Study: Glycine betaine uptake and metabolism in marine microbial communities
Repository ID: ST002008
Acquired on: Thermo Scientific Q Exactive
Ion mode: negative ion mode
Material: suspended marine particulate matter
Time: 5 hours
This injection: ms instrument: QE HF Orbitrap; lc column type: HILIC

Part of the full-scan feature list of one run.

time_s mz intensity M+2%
94 162.9591 1.7e5 -
94 154.0863 1.6e5 -
94 228.9315 1.5e5 -
94 61.0037 2.4e5 -
95 237.0890 1.5e5 -
97 156.0558 2.5e5 -
97 201.0776 2.0e5 -
97 96.0078 1.8e5 -
97 127.0501 1.2e5 -
100 317.1393 1.9e5 -
100 152.0456 1.5e5 -
100 167.0567 1.4e5 -
100 72.9918 1.4e5 -
101 61.0168 8.5e5 -
101 164.0343 1.9e5 -
102 311.1687 2.3e5 -
102 297.1530 2.0e5 -
102 144.9637 1.9e5 -
102 225.0621 1.4e5 -
103 243.0694 6.5e5 -
103 110.0429 1.8e5 -
103 203.0933 1.5e5 -
103 325.1841 1.4e5 -
103 191.0567 1.1e5 -
103 80.9155 1.0e5 -
104 285.1166 2.9e5 -
105 76.9867 8.3e5 -
105 60.8695 6.5e5 -
105 93.0081 3.8e5 -
105 69.0081 3.7e5 -
105 114.0184 3.2e5 -
105 183.0667 2.7e5 -
105 76.0027 2.3e5 -
105 227.8613 2.1e5 -
105 196.0622 2.1e5 -
105 158.0463 2.0e5 -
105 138.0186 1.6e5 -
105 227.9895 1.5e5 -
105 100.0028 1.2e5 -
106 105.0446 1.2e6 -
